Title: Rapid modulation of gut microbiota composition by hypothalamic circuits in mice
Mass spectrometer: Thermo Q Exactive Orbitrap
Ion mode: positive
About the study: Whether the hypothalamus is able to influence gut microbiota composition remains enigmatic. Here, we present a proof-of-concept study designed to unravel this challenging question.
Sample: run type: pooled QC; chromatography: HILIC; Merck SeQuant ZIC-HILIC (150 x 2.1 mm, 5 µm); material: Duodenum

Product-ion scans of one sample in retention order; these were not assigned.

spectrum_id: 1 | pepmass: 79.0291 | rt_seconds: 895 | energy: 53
# m/z	Int.
52.019	100.00
79.029	9.31

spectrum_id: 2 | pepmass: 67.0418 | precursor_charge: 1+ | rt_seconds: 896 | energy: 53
# m/z	Int.
58.955	100.00
60.269	95.92

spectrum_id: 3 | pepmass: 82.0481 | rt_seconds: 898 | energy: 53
# m/z	Int.
55.037	100.00
82.048	77.78

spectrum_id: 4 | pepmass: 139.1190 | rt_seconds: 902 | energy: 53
# m/z	Int.
74.087	18.14
92.110	100.00
121.039	15.94

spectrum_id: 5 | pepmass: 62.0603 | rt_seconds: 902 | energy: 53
# m/z	Int.
52.328	8.29
55.230	8.45
55.851	9.20
62.060	100.00

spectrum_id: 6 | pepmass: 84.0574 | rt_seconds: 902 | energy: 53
# m/z	Int.
56.050	100.00

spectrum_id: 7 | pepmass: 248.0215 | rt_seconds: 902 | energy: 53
# m/z	Int.
64.021	82.71
101.937	86.77
133.028	97.90
218.991	100.00

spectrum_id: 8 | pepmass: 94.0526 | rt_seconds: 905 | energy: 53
# m/z	Int.
52.019	85.85
79.060	86.85
94.052	100.00

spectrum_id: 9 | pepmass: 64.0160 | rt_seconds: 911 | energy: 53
# m/z	Int.
64.018	100.00

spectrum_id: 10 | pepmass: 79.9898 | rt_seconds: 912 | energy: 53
# m/z	Int.
53.022	100.00
53.723	71.41
58.445	74.00
62.478	83.30
78.337	73.30

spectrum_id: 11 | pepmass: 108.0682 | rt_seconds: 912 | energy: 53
# m/z	Int.
61.931	33.88
63.000	100.00
72.081	38.38
92.005	95.33

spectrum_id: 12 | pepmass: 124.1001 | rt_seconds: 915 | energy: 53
# m/z	Int.
59.068	46.73
77.091	100.00
81.053	14.71
86.930	13.21

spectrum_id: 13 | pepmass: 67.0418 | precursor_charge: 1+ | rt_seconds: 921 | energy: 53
# m/z	Int.
51.073	100.00
55.203	86.80
58.022	86.23
60.302	96.46
61.583	88.46

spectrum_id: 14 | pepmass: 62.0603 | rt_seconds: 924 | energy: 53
# m/z	Int.
59.841	6.76
62.060	100.00

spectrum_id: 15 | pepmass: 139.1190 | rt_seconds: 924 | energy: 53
# m/z	Int.
92.002	12.27
92.110	100.00
121.040	22.61

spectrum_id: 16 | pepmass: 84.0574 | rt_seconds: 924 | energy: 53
# m/z	Int.
56.050	100.00
81.095	36.88

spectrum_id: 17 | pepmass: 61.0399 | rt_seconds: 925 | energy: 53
# m/z	Int.
53.056	12.73
58.210	12.46
61.040	100.00

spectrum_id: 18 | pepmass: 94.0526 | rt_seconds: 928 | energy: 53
# m/z	Int.
52.019	100.00
53.703	56.98
56.209	70.56

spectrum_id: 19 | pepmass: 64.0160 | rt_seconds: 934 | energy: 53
# m/z	Int.
56.942	33.54
59.638	40.41
61.490	36.33
64.018	100.00

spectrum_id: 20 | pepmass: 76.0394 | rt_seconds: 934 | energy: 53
# m/z	Int.
58.066	100.00

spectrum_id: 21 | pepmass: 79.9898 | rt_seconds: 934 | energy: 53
# m/z	Int.
69.285	99.83
74.919	100.00
76.237	93.61

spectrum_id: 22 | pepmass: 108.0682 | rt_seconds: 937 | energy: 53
# m/z	Int.
63.000	100.00
92.004	40.33
97.935	34.81

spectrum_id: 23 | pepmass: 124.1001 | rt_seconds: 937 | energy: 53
# m/z	Int.
59.068	27.42
68.902	10.54
77.091	100.00
92.002	14.09

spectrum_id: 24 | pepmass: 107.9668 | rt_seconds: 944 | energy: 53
# m/z	Int.
63.000	100.00

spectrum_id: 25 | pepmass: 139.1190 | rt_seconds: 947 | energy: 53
# m/z	Int.
92.110	100.00
105.133	10.56
121.039	16.47
139.123	18.90

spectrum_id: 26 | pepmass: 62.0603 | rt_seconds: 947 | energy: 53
# m/z	Int.
50.867	9.14
51.470	8.72
51.661	9.11
53.859	8.46
54.411	8.03
55.487	9.20
60.345	8.81
62.060	100.00

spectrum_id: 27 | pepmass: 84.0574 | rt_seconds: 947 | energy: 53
# m/z	Int.
56.050	100.00
56.480	42.01
65.292	42.33
69.667	42.77
70.240	49.68
70.410	51.48
72.387	41.45

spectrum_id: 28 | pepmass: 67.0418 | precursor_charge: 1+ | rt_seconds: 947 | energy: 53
# m/z	Int.
62.039	100.00
64.002	93.35

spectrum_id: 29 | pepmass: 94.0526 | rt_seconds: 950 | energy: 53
# m/z	Int.
52.019	70.75
59.599	64.70
65.653	62.06
82.278	57.28
84.220	53.71
84.777	65.14
86.704	73.14
92.002	100.00

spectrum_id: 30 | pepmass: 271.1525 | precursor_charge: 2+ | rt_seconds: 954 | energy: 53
# m/z	Int.
55.933	6.11
56.050	6.87
58.119	8.16
58.907	7.31
70.065	100.00
81.150	7.16
84.081	20.43
84.238	8.16
92.002	18.41
171.919	9.88

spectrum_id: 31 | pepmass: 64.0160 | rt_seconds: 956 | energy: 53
# m/z	Int.
54.023	45.46
58.772	53.03
62.469	49.00
64.018	100.00

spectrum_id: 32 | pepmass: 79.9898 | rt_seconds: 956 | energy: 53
# m/z	Int.
53.366	96.05
54.510	97.18
57.051	100.00
73.461	89.75

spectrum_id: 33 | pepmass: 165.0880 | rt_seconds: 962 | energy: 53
# m/z	Int.
59.068	6.71
60.057	13.46
69.045	2.03
77.091	7.05
87.052	7.31
88.060	13.07
89.068	36.99
100.056	20.26
102.071	7.29
108.056	3.49
118.079	100.00
124.051	2.57
165.089	13.33

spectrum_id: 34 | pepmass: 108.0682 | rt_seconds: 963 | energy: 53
# m/z	Int.
63.000	100.00
72.081	45.09
92.001	68.43

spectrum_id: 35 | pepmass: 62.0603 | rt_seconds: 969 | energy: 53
# m/z	Int.
62.060	100.00

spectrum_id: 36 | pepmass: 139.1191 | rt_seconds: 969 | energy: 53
# m/z	Int.
91.070	13.75
92.000	12.29
92.110	100.00
94.920	11.07
110.148	10.55

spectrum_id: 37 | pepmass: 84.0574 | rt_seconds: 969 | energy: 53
# m/z	Int.
50.456	50.97
54.783	59.74
56.050	100.00
66.739	64.85

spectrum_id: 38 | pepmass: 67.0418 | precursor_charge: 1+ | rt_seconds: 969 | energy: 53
# m/z	Int.
66.034	50.63
67.029	100.00
67.038	21.63

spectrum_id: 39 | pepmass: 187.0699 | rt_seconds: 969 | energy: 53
# m/z	Int.
58.066	43.26
59.067	26.32
69.992	32.62
70.065	100.00
92.000	52.93
92.005	64.40
109.872	29.17
187.071	97.07

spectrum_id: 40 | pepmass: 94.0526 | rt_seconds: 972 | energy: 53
# m/z	Int.
50.231	76.12
52.018	100.00
56.850	66.31
60.397	80.86
61.444	66.80
66.034	75.00
66.122	65.53
74.342	67.58
75.364	64.84
